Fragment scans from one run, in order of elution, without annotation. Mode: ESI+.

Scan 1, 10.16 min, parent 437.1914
437.1920, 100
149.0206, 16
434.3636, 15
165.0941, 14
435.3247, 14
306.2551, 14
394.3431, 14
240.2798, 14
281.1344, 12
282.1151, 12
247.1219, 12
98.9875, 11
179.9811, 11
393.1932, 11
303.1151, 11
309.1037, 11
422.2886, 11
215.2608, 10

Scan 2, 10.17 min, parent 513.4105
513.4109, 100
256.2629, 10
283.2561, 7
469.3355, 6
284.2615, 5
181.9557, 5
326.8098, 5
471.3417, 5
336.7950, 4
318.7885, 4
275.2758, 4
344.2675, 4
237.1134, 4
318.9875, 4
345.2382, 4
88.0786, 4
171.1194, 4
179.8797, 4

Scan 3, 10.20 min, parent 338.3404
338.3408, 100
137.1268, 50
111.1128, 46
125.0960, 45
83.0884, 34
336.3312, 34
284.2866, 32
97.1004, 29
321.3115, 29
211.1424, 28
226.2508, 28
91.0508, 27
121.1056, 27
219.2130, 27
114.0914, 26
84.0460, 25
177.1285, 25
149.1310, 24

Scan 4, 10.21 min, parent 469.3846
469.3847, 100
467.3698, 4
422.0927, 4
156.0400, 4
287.2229, 4
427.3814, 4
429.1749, 4
408.2496, 4
280.9445, 3
311.0815, 3
449.8260, 3
303.0252, 3
411.8440, 3
166.0918, 3
167.9929, 3
313.1394, 3
133.0812, 3
172.9864, 3

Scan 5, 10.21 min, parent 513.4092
513.4111, 100
256.2610, 14
354.8032, 9
426.7970, 8
283.2599, 7
318.7886, 7
343.2246, 6
469.3227, 6
284.2765, 6
209.1570, 5
101.0231, 5
197.1540, 5
471.8104, 5
465.5171, 5
102.0968, 5
236.1535, 5
394.2741, 5
201.1598, 4

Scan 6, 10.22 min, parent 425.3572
425.3578, 100
423.3113, 9
271.1725, 8
126.9735, 7
422.3053, 6
285.2188, 6
121.0697, 6
201.0894, 6
185.0065, 6
285.1450, 6
178.1672, 5
189.0038, 5
366.2480, 5
152.9970, 5
166.9845, 5
389.2697, 5
180.9881, 5
309.1285, 5

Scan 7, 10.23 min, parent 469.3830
469.3841, 100
433.3940, 6
301.1529, 5
156.9950, 5
180.9881, 5
207.1411, 4
270.3254, 4
241.0540, 4
256.2639, 4
107.9653, 4
228.1492, 4
311.1799, 4
317.8707, 4
467.5377, 4
241.1682, 4
352.2665, 4
422.2563, 4
217.0378, 4

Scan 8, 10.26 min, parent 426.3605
426.3618, 100
96.0901, 21
144.9946, 20
109.0669, 19
81.0697, 18
299.1622, 18
115.9672, 17
126.9686, 17
212.0330, 16
163.1487, 16
278.1628, 16
180.0132, 15
273.1136, 15
203.0022, 14
205.0202, 14
258.0456, 14
291.2899, 14
342.2019, 14

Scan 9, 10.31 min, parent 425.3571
425.3581, 100
116.9710, 11
133.1109, 11
259.1290, 9
327.2161, 8
189.0022, 7
241.1216, 7
116.9861, 7
173.1301, 6
311.1935, 6
160.9925, 6
217.0356, 6
203.0271, 6
134.9865, 6
166.9869, 6
145.1022, 6
149.0241, 6
163.9671, 6

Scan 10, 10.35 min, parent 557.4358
557.4380, 100
333.2737, 10
162.9048, 9
249.1852, 9
555.3864, 8
183.1711, 8
291.2353, 8
301.0903, 8
467.1005, 8
441.3165, 8
150.0985, 8
300.9420, 8
379.1159, 7
342.2567, 7
553.1837, 7
367.1671, 7
373.2213, 7
555.3458, 7

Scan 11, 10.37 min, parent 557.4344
557.4358, 100
327.1909, 11
555.3848, 10
95.0872, 10
198.9638, 10
555.4161, 9
284.8144, 8
538.3013, 8
149.0241, 8
234.0533, 8
211.0946, 8
224.1225, 8
226.1387, 8
478.1675, 7
377.0559, 7
551.4367, 7
268.1430, 7
162.9226, 7

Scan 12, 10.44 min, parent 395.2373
134.0956, 100
379.3103, 78
393.2255, 71
199.0238, 66
181.0479, 65
322.2474, 63
164.0790, 58
284.2892, 54
349.2310, 51
126.9706, 50
109.0439, 49
350.2458, 49
378.3345, 49
395.2424, 49
249.0315, 45
189.0091, 45
323.2570, 45
119.0548, 43

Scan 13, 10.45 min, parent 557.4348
557.4354, 100
327.2273, 12
90.9787, 8
190.9020, 7
247.0873, 7
142.0938, 7
265.1891, 6
393.2914, 6
166.0890, 6
302.1431, 6
307.7943, 6
299.9324, 6
354.9862, 6
322.9153, 6
451.7627, 5
513.4420, 5
355.2522, 5
555.2332, 5

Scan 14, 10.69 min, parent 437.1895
437.1901, 100
303.1140, 24
149.0199, 23
311.1576, 21
267.0672, 17
174.9972, 17
272.7449, 16
261.1706, 16
271.0732, 16
95.0869, 15
235.0787, 15
136.0228, 15
172.9884, 14
268.0707, 14
121.0976, 14
233.0706, 14
156.0122, 13
222.1415, 13

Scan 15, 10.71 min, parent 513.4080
513.4095, 100
363.7930, 11
256.2600, 8
287.1732, 8
343.2142, 6
408.7868, 6
443.1885, 6
469.3650, 6
283.2615, 5
362.7994, 5
212.1482, 5
381.7953, 5
190.9209, 4
234.0407, 4
299.2095, 4
510.5806, 4
356.1964, 4
431.2352, 4

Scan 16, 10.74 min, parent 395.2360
189.0066, 100
349.2306, 75
185.0067, 64
134.0948, 62
313.1660, 56
206.1161, 52
207.0652, 49
187.0041, 47
174.9812, 45
170.9906, 45
323.2540, 41
181.0480, 39
175.0102, 36
379.2961, 36
128.9803, 36
217.0373, 36
191.0195, 35
199.0251, 34

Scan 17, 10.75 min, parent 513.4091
513.4077, 100
256.2586, 15
470.3817, 10
283.2523, 10
171.0178, 7
348.0764, 6
293.2368, 6
313.1880, 6
181.1588, 6
281.2939, 6
343.1616, 6
255.2365, 6
426.7972, 6
228.2267, 5
469.3687, 5
373.2287, 5
386.0908, 5
414.1053, 5

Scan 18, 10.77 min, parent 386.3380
386.3365, 100
215.0385, 10
111.0842, 9
85.0455, 9
181.1612, 9
201.0971, 9
384.2878, 9
279.0350, 9
179.0750, 8
296.3280, 8
119.0870, 8
206.1259, 8
239.2510, 8
293.0761, 8
327.1945, 8
177.1597, 8
329.1633, 8
370.3192, 8

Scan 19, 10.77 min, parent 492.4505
445.3165, 100
325.2370, 93
489.2308, 90
336.7969, 87
301.1758, 84
377.1167, 81
406.7916, 78
158.9707, 71
214.0748, 68
253.0559, 68
261.1063, 68
123.1162, 67
437.1831, 67
190.0210, 64
200.1567, 64
375.1968, 64
198.9969, 63
257.7510, 62

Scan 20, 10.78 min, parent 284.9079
192.8752, 100
210.8825, 98
215.8852, 93
232.8651, 90
228.8916, 84
115.9634, 74
220.8680, 62
194.8673, 58
238.8757, 57
233.8992, 49
123.1140, 45
81.0694, 42
235.8954, 41
230.8662, 40
222.8617, 39
137.0936, 35
234.8975, 35
217.8814, 35

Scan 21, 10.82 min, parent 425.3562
425.3550, 100
174.9897, 18
189.0062, 9
118.9631, 9
185.0119, 9
184.9835, 8
158.9967, 8
167.0320, 8
195.0689, 7
181.0502, 7
169.0153, 6
377.2163, 6
207.0686, 5
275.7700, 5
194.0923, 5
187.0324, 5
275.1168, 5
327.2295, 5

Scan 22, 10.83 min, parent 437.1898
437.1898, 100
435.3157, 16
247.0898, 15
149.0188, 14
331.1661, 13
169.0347, 13
246.9555, 12
95.0850, 12
321.1417, 12
364.1216, 12
201.0378, 12
186.9862, 11
335.1624, 11
167.0419, 11
259.0854, 11
273.1422, 11
173.0099, 11
159.0022, 10

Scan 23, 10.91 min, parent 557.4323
557.4330, 100
223.1467, 9
327.2233, 9
374.2384, 9
193.1601, 8
344.2339, 8
501.2489, 8
129.0503, 8
301.1859, 8
385.2271, 8
525.3771, 7
251.1210, 7
452.1584, 7
255.0584, 7
429.1524, 7
497.0743, 7
514.2694, 7
341.1715, 7

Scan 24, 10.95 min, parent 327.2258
327.2256, 100
325.2092, 14
215.8865, 11
233.8950, 9
238.8773, 8
228.8932, 8
220.8644, 8
98.9613, 8
116.9726, 6
230.8609, 6
194.8653, 6
243.8810, 5
234.9051, 5
217.8808, 5
210.8810, 5
251.9023, 5
85.1094, 5
261.8901, 4

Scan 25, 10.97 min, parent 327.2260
327.2254, 100
325.2083, 20
115.9614, 11
215.8852, 11
230.8627, 9
217.8794, 9
230.8834, 8
262.9051, 8
240.8724, 7
243.8788, 7
233.8968, 7
251.9030, 7
117.9580, 7
116.9705, 7
220.8626, 6
210.8823, 6
219.9068, 6
256.8830, 6

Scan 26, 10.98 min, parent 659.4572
659.4565, 100
327.2236, 10
419.2545, 8
134.9900, 7
420.2538, 6
474.1490, 6
158.9609, 6
277.1508, 6
358.7921, 5
417.2443, 5
119.0824, 5
363.1919, 5
248.9894, 5
423.1852, 5
257.1347, 5
299.2668, 5
280.8328, 5
596.0718, 5

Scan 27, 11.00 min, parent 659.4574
659.4588, 100
327.2315, 4
321.2516, 3
316.1488, 3
657.4453, 3
355.1870, 3
323.2606, 3
491.2744, 3
551.2849, 3
209.1070, 3
291.2296, 3
435.1685, 3
403.1627, 3
324.9676, 3
385.2034, 3
528.8451, 3
181.9456, 3
377.1739, 3

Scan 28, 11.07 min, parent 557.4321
557.4323, 100
350.8577, 9
250.1919, 8
517.0981, 8
232.8673, 7
177.1140, 7
310.2699, 7
325.2070, 7
371.2567, 7
245.0746, 7
187.1459, 6
554.5275, 6
190.8987, 6
513.1010, 6
555.3375, 6
555.5624, 6
208.0559, 6
345.1990, 6

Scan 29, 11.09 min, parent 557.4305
557.4315, 100
158.9625, 14
429.1470, 14
299.2149, 9
474.2344, 8
178.0782, 8
221.0605, 8
305.8913, 8
170.8116, 7
192.0147, 7
391.1710, 7
233.0765, 7
277.1471, 7
421.2119, 7
357.1971, 7
443.0901, 7
287.1231, 7
307.1545, 7

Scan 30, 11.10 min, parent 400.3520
400.3528, 100
233.0786, 18
343.2216, 15
109.0598, 10
148.1218, 9
164.0805, 9
283.9490, 8
172.1250, 8
226.9839, 8
227.1048, 8
287.1036, 8
122.0681, 8
183.1107, 8
145.1060, 7
309.1671, 7
353.2260, 7
250.2327, 7
173.1326, 7

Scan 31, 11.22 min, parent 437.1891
437.1868, 100
313.1705, 20
315.1593, 16
172.9944, 15
195.0621, 15
97.0739, 13
190.9982, 12
131.0813, 12
175.0143, 12
231.1053, 12
435.3283, 12
253.1245, 12
107.9686, 11
176.9818, 11
137.0582, 11
186.9812, 11
277.0777, 11
185.0087, 11

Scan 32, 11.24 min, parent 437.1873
437.1858, 100
327.2238, 13
303.1068, 12
192.1273, 11
170.9879, 10
313.1605, 10
185.0065, 10
213.0394, 10
86.0986, 9
140.0034, 9
316.8088, 9
118.9649, 8
227.0374, 8
174.9818, 8
194.0442, 8
173.0048, 8
349.1798, 8
139.0032, 7

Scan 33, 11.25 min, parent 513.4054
513.4039, 100
343.2162, 10
114.0922, 6
90.9760, 6
256.2573, 6
299.1893, 6
407.1460, 6
241.2862, 6
327.2205, 5
453.2643, 5
162.1685, 5
283.2649, 5
329.2335, 5
318.7896, 5
465.2425, 5
130.1564, 5
328.2291, 5
130.0703, 5

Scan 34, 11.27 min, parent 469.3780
469.3785, 100
95.0882, 7
191.0018, 6
339.1816, 5
165.0184, 5
155.8348, 5
176.9838, 5
352.9970, 5
167.0175, 5
206.1158, 5
295.2354, 5
98.0947, 5
425.1320, 5
467.4054, 5
116.9634, 4
148.9814, 4
324.1566, 4
359.2011, 4

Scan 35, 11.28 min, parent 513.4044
513.4046, 100
283.2571, 7
311.2905, 6
95.0824, 5
511.3943, 5
293.2033, 5
336.7914, 5
312.2995, 5
352.2468, 5
228.2308, 5
381.1082, 4
137.1299, 4
399.1475, 4
256.2608, 4
379.1030, 4
234.9368, 4
470.3753, 4
327.2287, 4

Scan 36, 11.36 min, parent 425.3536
425.3533, 100
157.0105, 12
174.9843, 12
203.0165, 11
189.0050, 10
131.0036, 8
199.0219, 8
423.3219, 8
341.1861, 7
337.1551, 7
158.9893, 6
99.1011, 6
153.0197, 6
116.9705, 6
134.9841, 6
123.1129, 6
171.1383, 5
233.0453, 5

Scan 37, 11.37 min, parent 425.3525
425.3521, 100
186.9996, 13
170.9919, 12
185.0086, 12
189.0030, 11
176.9818, 11
116.9675, 9
184.9821, 9
199.0227, 9
130.9999, 8
190.9954, 8
201.0166, 7
158.9896, 7
423.2014, 6
147.0078, 6
142.9979, 6
156.9728, 6
341.1900, 6

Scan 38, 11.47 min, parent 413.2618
410.4695, 100
258.1800, 84
231.0288, 59
349.3203, 54
124.0854, 52
398.3475, 51
301.1389, 45
371.1543, 43
411.3055, 43
97.0872, 43
190.9989, 43
161.0110, 42
279.0986, 42
219.1105, 41
329.2295, 41
293.2133, 40
172.9870, 39
304.2548, 39

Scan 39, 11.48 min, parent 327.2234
327.2237, 100
325.2048, 20
243.8803, 13
233.8978, 10
126.9655, 8
192.8675, 8
215.8901, 8
216.8816, 8
232.8621, 8
228.8978, 8
263.8861, 7
235.8874, 7
220.8641, 7
245.8718, 7
234.8935, 7
261.8912, 7
238.8750, 6
202.8640, 6

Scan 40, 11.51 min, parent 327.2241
327.2245, 100
233.8949, 20
325.2048, 18
192.8700, 10
115.9617, 10
215.8856, 9
243.8810, 9
117.9590, 8
203.8898, 7
261.8942, 7
230.8654, 7
217.8792, 7
126.9669, 7
220.8612, 7
210.8799, 6
98.9646, 6
230.8900, 6
221.8640, 6

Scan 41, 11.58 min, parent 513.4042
513.4047, 100
283.2581, 17
256.2613, 11
284.2628, 7
343.2178, 6
90.9778, 5
107.9703, 5
115.1198, 5
157.0106, 5
161.0564, 5
369.0473, 4
234.0813, 4
269.1273, 4
404.9823, 4
511.3795, 4
147.0274, 4
228.2310, 4
245.0985, 4

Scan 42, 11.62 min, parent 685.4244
685.4249, 100
682.4026, 4
670.5094, 2
199.9948, 2
374.2375, 2
438.2231, 2
573.2447, 2
135.1191, 2
289.0957, 2
371.2155, 2
90.9758, 2
683.5388, 2
285.9308, 2
293.0975, 2
407.3137, 2
667.5090, 2
309.9781, 2
571.3616, 2

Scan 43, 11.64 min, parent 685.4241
685.4238, 100
351.2452, 1
602.1348, 1
680.4427, 1
445.7318, 1
161.0864, 1
610.8433, 1

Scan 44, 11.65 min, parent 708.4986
663.4412, 100
607.3781, 97
551.3181, 90
495.2562, 87
664.4441, 47
608.3829, 47
496.2602, 38
552.3228, 30
439.1951, 27
665.4466, 19
553.3217, 13
609.3813, 13
551.3909, 6
706.4599, 6
383.1310, 5
497.2624, 5
705.5777, 5
708.4974, 5

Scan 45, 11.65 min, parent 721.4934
685.4231, 100
551.3231, 59
663.4384, 37
607.3825, 26
495.2570, 23
608.3869, 21
719.4620, 17
496.2616, 16
373.2272, 15
495.3167, 12
685.5372, 11
333.2007, 9
401.0908, 9
532.8437, 9
664.4480, 9
466.9230, 9
665.4412, 9
462.3128, 9

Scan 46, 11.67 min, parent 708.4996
607.3802, 100
663.4395, 85
551.3185, 83
495.2560, 67
608.3849, 61
664.4446, 37
552.3209, 36
439.1959, 19
496.2582, 15
553.3275, 10
665.4453, 9
609.3875, 7
607.4587, 6
497.2607, 5
705.4501, 5
705.8069, 5
440.2024, 5
608.2704, 4

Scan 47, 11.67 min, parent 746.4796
607.3792, 100
495.2572, 87
551.3199, 82
663.4396, 64
608.3829, 55
664.4453, 45
552.3265, 40
496.2590, 33
439.1922, 16
84.0449, 14
473.2108, 13
399.1902, 12
251.0401, 12
89.0540, 11
462.0864, 11
553.2472, 11
404.0301, 10
343.2158, 10

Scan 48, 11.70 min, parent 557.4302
557.4302, 100
255.0527, 16
157.1001, 11
371.2151, 10
175.0399, 10
287.1586, 9
140.0711, 9
216.0988, 9
353.2017, 8
483.7328, 8
354.9784, 8
233.0763, 8
427.1047, 8
285.0438, 8
343.2131, 8
367.7000, 7
391.1925, 7
445.2746, 7

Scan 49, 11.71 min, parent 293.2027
115.9618, 100
117.9573, 91
211.9426, 37
119.9557, 35
133.9712, 20
116.9697, 15
229.9564, 13
247.9620, 13
149.0538, 11
121.9555, 10
291.1708, 10
291.0758, 9
190.1261, 9
188.1523, 9
117.8808, 8
136.9760, 8
125.9566, 8
126.9660, 8

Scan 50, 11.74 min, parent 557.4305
557.4272, 100
109.1110, 11
101.0716, 9
211.9807, 9
289.1726, 9
460.9797, 8
225.1652, 8
373.2217, 8
391.1172, 8
315.1768, 8
327.2076, 8
283.2608, 7
319.1040, 7
385.0750, 7
325.8897, 7
369.1607, 7
281.1804, 7
555.4367, 7

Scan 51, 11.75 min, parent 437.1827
437.1838, 100
167.0381, 10
176.9840, 10
191.0003, 10
109.1003, 10
231.0895, 10
347.2066, 10
230.0255, 9
358.1711, 9
118.9705, 9
375.3188, 9
156.9873, 9
388.3301, 9
175.0049, 8
301.2097, 8
292.0589, 8
155.0334, 8
178.0792, 8

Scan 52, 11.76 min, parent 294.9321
115.9614, 100
117.9574, 64
119.9527, 28
229.9524, 27
133.9711, 22
211.9422, 15
231.9464, 14
126.9667, 11
174.9901, 10
213.9323, 10
115.9866, 8
157.9876, 8
116.9705, 7
158.9621, 6
233.9492, 6
266.1601, 6
197.0948, 6
289.0197, 6

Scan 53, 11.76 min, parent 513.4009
513.3981, 100
343.2153, 10
149.1309, 8
256.2571, 7
111.1131, 7
326.8171, 7
88.0734, 7
365.1833, 6
408.7835, 6
381.1018, 6
508.2717, 6
249.1969, 5
269.0802, 5
311.2901, 5
363.7830, 5
311.2480, 5
327.2201, 5
423.3483, 5

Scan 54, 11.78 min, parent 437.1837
437.1840, 100
303.1102, 14
148.9684, 11
327.2210, 11
255.0462, 11
313.1607, 9
435.3121, 9
171.0362, 9
299.1230, 9
169.0145, 9
207.0232, 8
167.0100, 8
156.0400, 8
163.0242, 8
195.0132, 8
325.2040, 8
125.9829, 8
151.0133, 7

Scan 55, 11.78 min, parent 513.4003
513.4009, 100
343.2163, 14
283.2537, 8
351.2457, 7
318.7839, 6
107.9635, 6
162.0105, 5
172.0202, 5
198.0310, 5
469.3493, 5
309.8135, 5
327.2306, 5
223.0996, 5
284.1274, 5
147.9464, 4
299.1883, 4
376.3364, 4
395.2036, 4

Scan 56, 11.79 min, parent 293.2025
115.9619, 100
117.9569, 61
119.9528, 26
133.9714, 15
211.9434, 15
248.9807, 11
116.9637, 10
98.9721, 10
229.9574, 9
219.1948, 9
247.9622, 9
140.0001, 8
126.9659, 8
249.2128, 8
254.2937, 8
221.0911, 7
252.9705, 7
183.1172, 7

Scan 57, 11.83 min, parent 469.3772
469.3760, 100
467.3517, 9
184.9773, 7
90.9717, 7
195.0300, 6
221.0471, 6
467.2657, 6
176.9814, 5
425.2982, 5
104.9753, 5
167.1823, 5
199.0371, 5
205.0119, 5
209.0849, 5
341.1705, 5
426.3605, 5
315.1909, 5
340.1797, 5

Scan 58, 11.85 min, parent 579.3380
579.3371, 100
577.4757, 19
241.1274, 10
328.2342, 10
301.1314, 9
343.2131, 9
263.1339, 9
191.1219, 9
271.1617, 9
355.2210, 9
577.2651, 9
276.0277, 9
317.1963, 9
184.9727, 8
206.0550, 8
495.2493, 8
529.9421, 8
327.2245, 8

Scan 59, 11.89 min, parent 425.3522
425.3521, 100
140.9971, 21
185.0093, 18
170.9910, 17
174.9859, 15
173.0053, 15
191.0164, 14
337.1635, 13
184.9803, 12
130.9983, 11
423.3195, 10
181.0470, 9
145.0133, 8
179.0189, 8
341.1884, 8
158.9947, 7
146.9981, 7
379.1072, 7

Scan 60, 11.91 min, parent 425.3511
425.3506, 100
174.9884, 11
167.0327, 11
171.0267, 9
187.0011, 9
172.9876, 9
176.9800, 8
183.0432, 8
195.0652, 8
199.0234, 7
185.0076, 7
235.0393, 7
198.9973, 7
189.0006, 7
170.9917, 6
87.0432, 6
200.0193, 6
118.9661, 6

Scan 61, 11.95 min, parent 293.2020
115.9613, 100
117.9566, 57
229.9491, 16
211.9433, 16
234.8775, 8
247.9618, 8
119.9542, 7
133.9755, 7
212.9537, 6
118.9640, 6
159.1189, 6
116.9659, 5
123.1256, 5
130.9709, 5
104.9914, 5
156.1740, 5
126.9620, 5
179.1737, 5

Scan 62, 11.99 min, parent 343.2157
343.2202, 100
299.1882, 48
341.2574, 23
233.0685, 21
121.0982, 20
220.8636, 18
131.0005, 17
302.2353, 16
161.0909, 15
301.1775, 15
154.9939, 15
174.9840, 14
210.0889, 14
231.0760, 14
254.1256, 13
128.9812, 13
313.1659, 13
136.0859, 13

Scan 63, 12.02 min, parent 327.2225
327.2222, 100
215.8842, 19
325.2088, 18
261.8886, 14
243.8808, 11
222.8603, 10
220.8624, 9
233.8945, 8
234.8943, 8
210.8810, 8
231.8534, 7
174.8580, 7
263.8830, 7
253.8946, 7
202.8640, 7
238.8751, 7
116.9716, 6
211.8804, 6

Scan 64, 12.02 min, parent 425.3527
425.3507, 100
167.0339, 15
175.0035, 13
189.0022, 13
187.0042, 13
215.0388, 11
198.9961, 10
341.1893, 10
195.0632, 10
170.9913, 9
158.9913, 9
160.9812, 9
169.0317, 9
173.0049, 9
130.9983, 9
191.0236, 9
184.9789, 8
365.1819, 8

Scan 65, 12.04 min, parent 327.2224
327.2222, 100
325.2070, 17
233.8923, 15
220.8619, 14
210.8796, 12
115.9617, 11
243.8800, 11
192.8690, 10
158.9592, 10
126.9632, 9
228.8904, 9
98.9582, 8
116.9699, 7
202.8662, 7
230.8692, 7
263.8858, 7
215.8845, 6
237.8899, 6

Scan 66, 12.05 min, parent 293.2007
115.9617, 100
117.9569, 52
229.9516, 28
133.9693, 24
119.9542, 23
211.9420, 19
198.8669, 15
213.9413, 14
117.8695, 13
90.9792, 12
247.9653, 11
99.9478, 10
291.1852, 10
231.9712, 10
177.1203, 10
115.9824, 9
153.1212, 9
151.1451, 9

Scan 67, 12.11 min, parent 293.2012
115.9611, 100
117.9581, 85
133.9724, 34
229.9538, 22
116.9646, 19
126.9685, 18
95.0815, 12
119.9509, 11
247.9659, 10
130.0757, 9
291.2689, 9
115.1486, 9
212.9385, 9
213.9308, 9
150.1030, 9
98.9599, 8
118.9647, 8
166.9836, 7

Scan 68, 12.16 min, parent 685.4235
685.4231, 100
369.1795, 10
613.9803, 10
561.2698, 9
417.2080, 8
343.2048, 8
389.1694, 8
140.0660, 8
273.0733, 8
373.2275, 8
429.2260, 8
437.1983, 8
682.5428, 8
272.2053, 8
301.0929, 8
381.2810, 8
443.2122, 8
293.9614, 7

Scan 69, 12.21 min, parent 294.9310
115.9614, 100
117.9575, 85
119.9540, 28
133.9715, 18
126.9676, 17
135.9644, 14
254.2716, 11
229.9512, 11
156.9825, 10
247.9598, 9
128.9768, 8
231.9469, 7
127.0158, 7
127.9697, 7
109.0921, 6
118.9610, 6
145.9657, 6
208.1631, 6

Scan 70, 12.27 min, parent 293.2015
115.9621, 100
117.9570, 53
229.9517, 12
133.9728, 12
247.9656, 11
119.9525, 11
211.9420, 9
231.9473, 8
118.9631, 7
121.9569, 7
140.0020, 7
179.1387, 6
263.1006, 6
291.2097, 6
158.9631, 6
213.9417, 6
207.0855, 6
249.9658, 6

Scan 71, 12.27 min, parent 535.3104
535.3104, 100
301.2056, 18
325.1244, 11
319.2091, 11
316.1869, 10
373.1724, 10
138.0871, 10
304.1381, 10
401.2539, 9
193.0578, 9
230.9787, 9
354.9762, 9
434.0065, 9
283.1090, 9
369.1782, 9
492.2307, 9
451.7842, 9
262.2791, 8

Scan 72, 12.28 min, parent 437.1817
437.1801, 100
303.1128, 22
325.2021, 17
435.3036, 16
160.9817, 14
349.1720, 12
313.1599, 12
173.1893, 11
130.9771, 11
391.2813, 11
284.1160, 10
243.0976, 10
98.9717, 10
373.2216, 10
139.9980, 10
185.0002, 10
109.0978, 9
173.0071, 9

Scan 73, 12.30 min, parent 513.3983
513.3986, 100
343.2086, 10
283.2541, 7
345.1925, 7
255.0506, 7
256.2520, 6
326.8716, 5
226.8979, 5
346.2846, 5
226.9899, 5
223.0985, 4
306.8753, 4
187.0210, 4
176.0418, 4
233.1767, 4
349.1127, 4
90.9750, 4
277.2162, 4

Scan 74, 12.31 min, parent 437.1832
437.1849, 100
435.3144, 18
303.1075, 13
313.1566, 13
281.1081, 12
325.2007, 12
132.9961, 11
134.9933, 10
301.1276, 10
145.0660, 9
175.0019, 9
199.0190, 9
227.0711, 9
187.0050, 8
210.0825, 8
331.1648, 8
371.1782, 8
266.1076, 8

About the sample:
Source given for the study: environmental samples
Instrument: maXis
Preparation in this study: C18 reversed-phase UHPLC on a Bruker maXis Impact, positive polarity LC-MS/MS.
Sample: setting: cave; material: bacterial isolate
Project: Cave Bacteria Metabolic Profiling
